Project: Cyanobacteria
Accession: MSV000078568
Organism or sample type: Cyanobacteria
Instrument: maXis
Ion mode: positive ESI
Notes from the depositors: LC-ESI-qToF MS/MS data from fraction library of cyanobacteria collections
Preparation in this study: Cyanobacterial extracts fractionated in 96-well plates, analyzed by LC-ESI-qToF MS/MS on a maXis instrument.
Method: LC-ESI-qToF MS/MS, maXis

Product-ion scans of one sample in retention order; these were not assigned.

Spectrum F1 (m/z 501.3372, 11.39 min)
501.3396 22
499.3643 8
498.5752 4
498.5063 4
498.3152 6
431.1915 4
421.3867 5
406.8829 4
390.2704 4
388.8480 3
386.8610 4
370.2108 4
363.9228 5
362.9244 19
358.2648 5
320.8569 7
294.9445 16
251.1705 4
228.9529 5
227.9554 4
226.9510 100
184.8921 10
159.1679 4
158.9637 12
90.9779 4

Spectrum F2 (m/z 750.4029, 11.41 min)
750.4009 5
748.4586 5
747.8420 10
746.8409 9
736.3436 5
734.3737 4
712.3828 20
711.3793 37
710.3784 50
709.3788 100
709.1713 5
695.3380 6
694.3559 5
693.3432 6
685.4341 5
622.7996 5
613.8417 5
592.5057 5
569.1658 6
566.8831 6
495.5813 8
495.3066 5
494.5726 5
492.5244 4
456.8552 5
450.4329 5
447.9189 4
446.8917 6
442.8616 5
430.9210 13
410.3221 4
387.0679 4
380.9174 5
369.1999 5
252.8985 4
226.9516 17

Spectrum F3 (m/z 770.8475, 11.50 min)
770.8589 12
767.5273 15
702.8647 19
688.5630 9
666.8024 10
637.9295 10
634.8749 23
634.8015 10
566.8925 56
554.4277 10
499.9023 18
498.8996 58
495.5682 10
494.5565 11
473.0620 12
432.9235 11
431.9221 11
430.9116 56
417.0109 14
401.2217 14
372.9667 9
362.9238 23
360.9465 15
345.1524 10
326.9360 10
301.2107 9
270.1315 9
227.9543 13
226.9505 100
226.1138 12
216.9281 11
173.1439 12
158.9623 37
148.1167 10
147.1180 20
122.0996 13

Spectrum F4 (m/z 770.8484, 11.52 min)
767.4991 7
709.3688 7
702.8630 11
686.4290 7
668.4279 10
634.8740 17
611.3632 8
577.5243 7
567.8856 10
566.8909 28
513.2324 8
500.1328 9
499.8987 8
498.9010 49
475.0719 9
474.7581 7
473.0726 21
430.9153 48
418.0059 11
417.0065 7
414.9785 7
367.0953 8
362.9250 22
345.1626 12
301.1618 8
255.1568 8
249.1803 8
242.9238 7
236.1349 7
235.1328 8
228.9540 8
227.9518 7
226.9503 100
185.2192 8
158.9624 12
147.1133 7

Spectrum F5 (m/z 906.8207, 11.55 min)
906.8195 11
902.9975 9
902.6626 10
825.0089 8
816.8257 8
770.8504 27
720.8730 9
704.8632 8
702.8644 23
635.8902 8
634.9417 12
634.8726 19
568.8965 7
566.8864 13
561.0764 8
554.8284 9
548.2797 8
539.4190 8
539.2573 8
524.5640 10
498.8964 19
495.5690 11
494.5666 13
430.9687 7
430.9112 20
364.9332 7
363.9236 8
363.1489 8
362.9258 33
293.2403 8
282.9774 8
234.1184 10
228.9578 8
227.9520 9
226.9500 100
158.9621 13

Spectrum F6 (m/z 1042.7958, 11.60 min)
1042.8092 16
1040.7694 11
1039.7705 18
1038.7599 22
1037.7755 12
975.2258 9
974.7953 11
973.7595 9
941.3706 9
909.8177 9
907.8282 15
906.8238 25
901.3068 14
892.7585 9
840.8925 13
770.8514 52
762.5536 13
702.9565 12
702.8776 17
634.8752 21
571.7729 12
566.8766 13
565.2477 11
553.4656 9
550.6457 9
515.8895 10
498.8941 25
496.5789 10
494.5607 21
431.9159 12
430.9112 30
383.2764 9
362.9255 44
227.9533 10
226.9498 100
158.9706 9

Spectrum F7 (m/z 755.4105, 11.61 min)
753.4114 1
752.4104 2
751.4125 2
714.3944 3
713.3862 13
712.3842 49
711.3822 100
710.3849 32
709.3876 3
696.3470 4
695.3510 5
694.3490 3
655.3118 2
654.3233 2
226.9525 1

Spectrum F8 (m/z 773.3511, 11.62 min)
773.3511 100
771.5646 4
771.4830 4
770.8547 4
755.6763 4
703.8602 5
702.8605 14
634.8793 14
569.9254 5
567.9048 6
566.8895 15
522.5858 5
499.1763 4
498.8971 33
494.0535 4
493.0763 3
493.0365 5
475.0661 5
474.0766 5
473.0738 22
442.2960 4
431.9149 5
430.9140 29
417.0103 9
362.9259 18
360.9478 5
340.9861 4
294.9392 5
229.0806 4
227.9555 3
226.9512 69
189.1650 4
180.0577 4
158.9649 13
148.1241 4
147.1143 7

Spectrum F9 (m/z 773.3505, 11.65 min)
773.3564 100
770.7390 3
767.1561 3
753.6056 3
709.4364 3
709.1819 3
702.8738 6
636.8782 3
635.8893 4
634.8785 15
601.2074 3
567.8895 3
566.8884 24
528.1085 3
522.5870 5
498.9009 28
493.0415 5
474.0781 4
473.0768 21
471.0730 3
432.9148 3
431.9273 5
430.9179 40
418.0175 3
417.0140 9
362.9280 27
360.9462 4
294.9439 4
227.9550 3
226.9512 36
190.1665 3
175.9586 3
158.9643 13
147.1152 7
109.1072 4
45.0585 3

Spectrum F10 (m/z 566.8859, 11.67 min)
565.3528 8
563.4946 7
547.2239 8
546.6049 7
530.5290 10
525.3981 7
507.5700 7
503.0735 7
477.5276 7
475.7938 7
465.3885 7
464.5062 15
432.9203 6
430.9107 40
430.4619 7
372.1563 6
364.9311 8
362.9272 67
340.9662 7
308.3316 6
294.9389 20
286.3228 7
283.3135 8
282.8276 7
254.7676 8
254.2842 8
230.9959 8
230.9354 6
228.9525 7
227.9567 12
226.9518 100
211.9951 7
174.1077 7
160.9689 8
158.9635 38
90.9745 7

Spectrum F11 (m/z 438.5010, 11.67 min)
438.5049 100
408.7615 4
406.7279 5
378.9757 5
372.9939 4
371.1623 3
369.1637 4
284.3023 5
282.3216 6
226.9541 4
214.2532 5
214.2207 6
158.1506 4
123.1143 5

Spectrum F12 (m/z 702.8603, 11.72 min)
702.8691 8
699.5237 7
634.8633 7
613.2693 6
566.8870 17
498.9014 21
494.5491 8
458.2726 7
433.3920 6
430.9632 6
430.9120 64
425.4279 7
417.1961 11
401.2206 10
383.2085 6
379.1496 6
374.8775 6
363.9283 6
362.9245 22
362.2495 6
361.1328 6
349.0788 6
347.1663 6
346.1652 12
345.1580 27
294.9414 8
292.0205 6
289.0973 17
228.9541 6
226.9494 100
198.2195 6
194.1938 6
189.1594 7
160.9629 6
158.9643 33
147.1138 17

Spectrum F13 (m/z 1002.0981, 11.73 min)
999.8644 6
919.7947 7
903.8801 7
867.7180 7
830.4462 8
807.9734 9
802.7826 8
797.0015 8
791.8629 8
770.8435 7
749.8200 8
702.8589 10
692.8425 8
692.7953 6
660.8187 8
592.7961 7
586.7542 8
566.8793 8
526.8989 8
508.5469 6
499.2787 6
496.5718 14
495.5663 54
494.5634 100
489.2784 8
456.8520 8
441.3212 7
438.5076 8
362.9274 29
353.7950 8
350.2661 9
306.9089 9
298.9245 7
294.9388 7
226.9487 38
158.9652 10

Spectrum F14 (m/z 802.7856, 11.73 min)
800.6186 10
782.7488 8
739.6738 9
709.3572 9
693.3507 11
693.0311 9
664.8331 9
634.8756 12
605.4036 8
575.4744 8
548.4067 9
530.8628 13
528.8561 8
502.8723 8
499.9002 9
498.8972 20
494.5713 10
431.9176 8
430.9120 40
420.8915 9
379.9155 11
363.9182 8
362.9240 24
326.9363 8
323.2293 9
294.9324 9
294.0887 9
248.2011 9
232.9011 12
227.9509 10
226.9516 100
222.9913 9
204.9847 10
160.9629 9
158.9626 15
121.0989 9

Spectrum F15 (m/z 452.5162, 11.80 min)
435.5175 59
432.9748 61
413.3224 67
387.3941 88
387.0455 67
385.2555 69
317.2521 55
273.0369 59
242.9734 61
226.9903 100
212.2405 64
196.1336 59
184.9250 58
181.0182 66
90.9947 81

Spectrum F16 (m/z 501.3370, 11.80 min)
499.6532 5
499.4256 5
498.6749 5
498.5912 5
498.2099 5
457.4497 5
455.4043 5
431.9874 4
430.9841 6
412.3679 5
398.3302 5
395.2929 6
388.9078 12
363.9864 4
362.9811 27
350.8756 5
341.1933 5
304.3532 5
294.9890 13
252.9132 3
227.9975 12
227.1313 8
226.9882 100
184.9169 6
159.9902 7
158.9886 23

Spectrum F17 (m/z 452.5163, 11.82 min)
424.4812 75
385.2373 85
370.8771 83
315.2525 83
259.1320 75
189.0186 100
184.9225 75

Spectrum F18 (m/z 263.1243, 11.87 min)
263.1255 100
261.1282 49
261.0153 5
257.7841 5
245.1259 9
242.8737 9
239.8447 7
190.9795 6
180.9808 5
149.1704 7
122.0583 6
107.0894 6

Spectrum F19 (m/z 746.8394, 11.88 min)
746.8457 4
744.8246 3
711.3787 15
710.3857 40
710.0383 2
709.5632 2
709.3819 100
694.3572 2
694.2649 2
693.3505 8
654.3184 2
654.0994 2
653.3325 2
617.4481 2
523.2245 2
521.2596 2
508.2323 2
494.5589 2
472.9181 2
430.9025 2
363.9365 2
351.0684 2
335.2122 2
302.2137 2
257.2507 2
242.9246 2
240.1531 2
236.1387 2
235.1335 4
226.9494 8
207.0937 2
200.9504 3
198.9634 2
165.0954 2
158.9657 2
120.9854 2

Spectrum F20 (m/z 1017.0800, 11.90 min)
1014.7661 9
1013.7428 17
1012.7563 28
949.8150 11
941.1309 9
907.7941 9
887.2468 8
867.8609 7
838.9011 8
830.7466 9
744.8572 8
702.8531 8
625.3713 7
605.5031 8
572.1527 8
510.5647 8
509.5443 37
509.2736 8
508.5446 100
494.5659 22
466.5275 8
430.9168 16
404.9021 9
373.2693 8
365.3291 8
362.9208 8
349.2098 8
329.2516 8
263.1321 9
263.0030 7
244.9981 8
243.9400 7
226.9528 11
200.9475 7
158.9671 8
146.1160 9

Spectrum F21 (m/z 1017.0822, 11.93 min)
1014.7571 18
1013.7430 19
1012.7430 17
972.9366 7
949.8025 6
855.2518 6
817.2222 7
789.5578 7
770.8258 7
746.6685 7
744.8585 7
736.3708 7
624.8329 6
538.3691 6
522.5951 12
520.5682 7
511.4716 7
510.5481 19
509.5433 45
508.5440 100
502.3213 7
494.5639 13
480.5135 7
447.8952 6
407.0751 7
362.9294 19
362.3180 8
355.1631 7
336.9244 7
311.2832 6
298.2816 7
294.9343 7
257.2758 7
226.9530 15
210.8711 9
158.9676 10

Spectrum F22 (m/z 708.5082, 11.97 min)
708.5048 73
706.4866 10
705.4617 22
675.4807 9
672.9174 10
665.4625 12
664.4539 29
663.4536 44
644.2847 10
642.4824 11
625.1655 9
609.3914 14
607.3860 17
592.7813 10
575.0964 9
552.3304 24
551.3294 85
505.7524 9
498.8739 9
496.2680 57
495.2689 100
440.2030 12
439.2024 54
383.1292 15
371.1602 9
368.8784 13
364.9310 10
362.9240 9
361.1554 9
346.1768 10
332.1680 11
226.9499 25
201.1473 9
183.0613 9
158.9616 10
92.9378 9

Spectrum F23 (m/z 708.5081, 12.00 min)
708.5083 83
705.4803 8
688.4553 5
687.4686 5
679.9578 6
669.4784 5
665.4637 8
665.3957 5
664.4517 48
663.4517 60
610.3797 6
608.3926 14
607.3825 15
603.5051 6
552.9344 5
552.3289 36
551.3244 62
525.2556 5
498.2964 6
497.2759 8
496.2653 44
495.2642 100
494.3280 6
487.8048 5
440.2059 16
439.1977 19
383.1374 5
363.9258 5
363.1789 6
362.9262 7
294.9325 5
265.1468 5
226.9500 10
214.0971 6
158.9591 8
90.9739 6

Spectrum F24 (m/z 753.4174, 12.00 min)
753.4189 13
751.3851 3
749.5041 4
727.4105 4
713.3938 3
712.4016 12
712.3673 9
711.3768 46
710.3815 26
709.8899 3
709.3788 44
702.1570 3
693.3430 8
688.4508 5
687.4415 22
686.4407 56
685.5316 7
685.4334 100
685.0013 4
684.4470 3
655.3134 4
619.4857 4
595.3479 4
566.9313 4
444.8112 3
430.9096 5
388.3022 4
326.8680 4
319.2519 4
242.9364 4
227.9584 4
227.0038 4
226.9518 9
158.9592 3
135.0014 3
107.9704 3

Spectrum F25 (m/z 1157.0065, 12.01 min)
1157.0128 7
925.0480 2
839.4296 2
805.1699 2
751.1396 2
687.4466 2
685.5223 2
685.4337 8
663.4747 2
546.1644 2
500.9346 2
498.9022 8
498.5675 2
496.5741 11
495.5670 42
494.6608 2
494.5651 100
494.4209 2
491.5043 2
490.5056 2
478.4778 2
472.8954 2
469.1718 2
459.0229 2
437.1750 2
435.0967 2
430.9633 2
420.8916 2
404.9052 2
362.9291 3
342.8521 2
336.9773 2
334.8069 3
300.8823 2
226.9503 11
158.9656 2

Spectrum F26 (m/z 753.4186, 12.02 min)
753.4281 10
751.6397 3
749.4951 4
727.4731 2
716.3233 2
716.0463 2
713.3824 4
712.3798 13
711.3813 36
710.3853 30
709.3826 22
703.4517 3
696.3434 2
695.3569 4
694.3568 4
693.3494 3
688.4422 3
687.4476 13
686.4396 35
686.3659 2
685.4373 100
669.9246 2
668.5756 2
648.5287 2
625.5272 2
570.8552 2
561.6010 2
551.3168 2
447.9082 2
430.8910 2
411.3243 2
354.9020 2
264.9309 2
251.1743 2
230.9321 2
226.9548 3

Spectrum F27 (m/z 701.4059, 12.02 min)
701.4117 98
699.5676 7
699.3785 8
698.4998 7
685.4437 11
634.8770 10
633.4120 8
608.4025 7
567.8983 7
566.8878 32
522.2382 7
499.9120 7
498.9655 9
498.9031 29
496.2838 8
494.5649 7
437.1979 7
432.9196 8
431.9160 6
430.9159 100
418.2314 8
408.1537 7
364.9421 10
363.9517 7
362.9261 35
354.8945 9
294.9352 14
233.1879 7
230.9986 7
226.9872 8
226.9520 84
167.1120 10
160.9688 10
158.9653 46
142.9317 9
90.9744 8

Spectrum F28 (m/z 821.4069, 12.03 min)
819.6083 3
817.8686 4
796.7864 3
754.4471 5
753.4330 3
726.4677 4
725.3702 3
688.4532 4
687.4453 14
686.4398 37
685.6041 3
685.4370 100
571.4688 3
551.3329 4
538.3805 3
489.8666 3
434.9332 4
310.7790 4
303.1355 4
298.9088 3
294.9475 3
273.1806 4
269.9532 3
268.2554 3
230.9260 5
226.9496 8
215.0690 3
176.0352 3
163.1249 7
162.1248 4
162.1071 5
161.1076 3
158.9800 3
157.1733 3
156.1444 4
132.0788 3

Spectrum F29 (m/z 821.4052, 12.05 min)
819.5548 3
797.8170 3
765.9457 4
753.4234 5
749.6024 3
726.4719 5
687.4388 17
686.4396 40
685.8770 3
685.4341 100
634.9229 3
566.8859 4
488.3238 3
487.3171 3
467.7892 3
447.9062 3
362.9236 3
353.0805 3
335.8604 3
277.9470 3
244.9353 3
242.9272 3
226.9539 8
216.9167 3
179.1482 4
164.1441 3
163.1216 3
162.1307 6
162.1110 3
158.9668 3
158.1548 3
158.0972 4
157.1427 3
157.0903 5
156.1388 3
146.0892 3

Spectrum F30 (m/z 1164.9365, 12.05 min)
1164.9410 11
1086.0093 4
1077.7803 5
1025.8031 5
794.7897 4
727.4574 8
726.4691 5
698.0338 4
687.4406 14
686.5339 5
686.4385 45
685.4369 100
685.0797 4
634.8777 4
621.2507 5
607.3926 9
566.8840 5
543.2520 5
509.5421 4
508.5443 5
504.8625 4
503.4592 4
501.3491 4
499.8997 7
498.8997 21
488.8650 6
448.9093 4
431.9166 7
430.9132 7
420.8898 7
405.2779 4
363.9308 5
362.9256 9
352.8936 5
227.9629 4
226.9501 24

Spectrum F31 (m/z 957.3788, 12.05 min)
957.3765 10
954.7944 9
851.4323 9
826.7119 9
787.5063 9
770.8726 12
686.4286 18
685.4374 66
671.7104 12
651.9211 9
624.8526 9
566.8888 10
498.8979 9
490.8914 9
488.3370 9
480.5179 33
362.9251 24
347.3149 9
326.8897 10
311.2831 9
299.1587 10
298.2540 10
298.2047 9
297.1688 10
295.1650 9
294.9941 11
294.9394 62
291.2016 9
291.1581 9
291.1221 11
256.2583 9
249.1459 9
244.9197 10
227.9585 17
226.9502 100
158.9638 23

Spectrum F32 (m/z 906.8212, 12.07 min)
904.7578 8
904.5599 12
904.1412 8
903.5615 24
872.8359 9
830.7597 7
784.7305 8
770.9753 9
770.8385 37
737.7895 8
703.5429 7
702.8546 18
685.4282 11
660.8580 9
648.8787 8
634.8797 23
624.2637 9
582.2670 10
581.2767 16
566.8850 14
555.2192 9
524.8210 9
498.9029 7
494.5833 8
432.9104 8
430.9086 29
384.0886 7
379.9146 7
362.9221 26
294.9368 27
243.0816 7
241.1305 8
240.1240 7
226.9496 100
200.9493 8
158.9612 15

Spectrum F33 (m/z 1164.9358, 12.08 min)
1164.9231 10
1101.3754 8
1011.7509 6
978.2921 6
770.8150 7
753.4086 6
726.4802 6
703.4849 7
688.4628 6
687.4420 22
686.4329 62
686.0209 7
685.4308 100
663.4599 6
556.8459 7
508.5384 11
507.4357 6
506.5573 7
504.5167 7
504.4675 6
503.3327 6
502.4857 11
498.9040 10
496.5580 8
472.8898 6
460.8016 6
430.9057 8
421.9078 6
364.9394 6
362.9276 21
357.1376 6
328.8673 8
294.9453 6
226.9506 32
159.9742 7
158.9611 9

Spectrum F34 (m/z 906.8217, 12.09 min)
904.5537 16
903.5748 8
859.5450 6
838.8474 9
772.8404 11
771.8465 8
770.8551 20
705.8890 7
704.8635 7
702.8559 16
686.4181 7
656.8785 7
635.8806 8
634.8737 17
626.2576 18
625.2697 7
607.2696 9
581.2781 13
566.8863 21
521.2616 9
498.8999 16
496.2797 7
442.3034 6
432.8915 9
430.9058 25
362.9253 29
337.1629 8
311.1278 7
294.9339 9
245.1340 7
243.9451 13
228.9476 6
226.9500 100
186.8259 9
158.9652 8
142.9330 6

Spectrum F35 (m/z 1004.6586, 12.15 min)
972.7922 14
940.9732 13
904.8690 12
857.6984 30
728.4432 16
727.4631 24
726.4437 24
702.9432 13
685.5631 12
685.5097 18
670.1411 14
634.9421 31
619.4314 12
605.3533 16
579.3575 18
578.3530 12
530.5856 30
526.9167 14
524.6568 13
523.6615 51
522.6586 57
522.5851 15
506.3270 20
456.8972 14
430.9689 14
409.8227 17
406.2567 13
363.9772 17
363.0171 12
362.9643 18
334.2865 12
243.9820 13
227.9782 14
226.9761 100
216.9516 13
158.9821 27

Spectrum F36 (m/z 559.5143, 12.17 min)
559.5182 100
557.7296 5
557.5452 9
557.4978 9
557.4039 8
556.8369 5
551.3788 5
538.7307 5
527.8423 5
520.3016 5
519.7751 5
515.4280 5
502.8803 6
498.9024 6
495.8131 6
445.1593 5
442.3310 6
430.9115 5
423.0926 5
421.8858 5
394.9361 6
362.9746 5
354.8943 8
352.8997 12
326.8799 6
299.0872 6
294.9402 6
279.1902 5
256.9732 8
226.9491 12
216.9203 10
164.9575 6

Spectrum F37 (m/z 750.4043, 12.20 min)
747.8377 12
747.4756 7
746.8336 10
746.6650 9
712.3773 32
711.4567 8
711.3738 39
710.3795 51
709.3752 100
709.1061 6
694.3270 6
691.3268 6
687.4127 5
685.4271 20
653.3624 6
581.2976 6
580.1177 6
576.0502 7
531.5582 6
496.5827 6
494.5587 8
466.5282 6
431.9167 5
390.8463 5
363.9548 5
354.0858 5
341.9559 9
335.1772 5
334.0740 6
329.2352 7
272.9711 5
269.2058 7
227.9485 8
226.9582 13
158.9628 11
90.9717 6

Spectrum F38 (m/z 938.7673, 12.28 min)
936.9064 9
935.6640 10
935.5239 7
859.3293 9
839.8660 7
771.8423 7
770.8508 13
702.8705 7
684.4888 9
675.5514 8
655.5319 7
634.8824 13
623.2841 8
623.0952 7
621.0996 7
593.4775 7
570.8599 7
566.9860 8
566.8950 21
523.5989 8
511.1360 8
498.9085 13
437.1937 8
431.8996 7
430.9250 8
422.9049 7
421.3632 7
392.8905 10
294.9409 16
277.1780 12
277.1457 8
226.9519 100
200.9451 9
158.9612 8
154.9901 9
146.1211 10

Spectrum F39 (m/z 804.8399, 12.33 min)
804.8492 10
802.8065 7
801.6598 11
771.8462 7
770.8683 13
749.7938 7
702.8666 8
670.1846 8
668.9229 8
668.8611 8
635.8942 14
634.8820 27
609.8342 10
598.8331 7
566.8940 10
541.8907 9
515.2500 9
498.8971 29
474.8187 12
441.1369 7
430.9181 27
379.9188 7
363.9387 6
362.9247 10
294.9384 10
254.9847 8
249.1825 8
237.1535 10
235.1349 7
226.9518 100
158.9731 10
147.1167 8
146.1170 43
68.9061 10

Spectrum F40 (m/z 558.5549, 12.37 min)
556.6318 85
555.9482 64
555.4321 75
535.3835 59
517.5859 64
516.5923 100
503.7234 57
488.5211 87
430.9777 71
421.0085 57
420.9472 57
374.8802 67
366.9602 67
352.9535 41
334.9228 62
307.3771 62
306.3311 75
304.3589 67
294.9800 69
227.9921 66
226.9870 75
158.9923 72
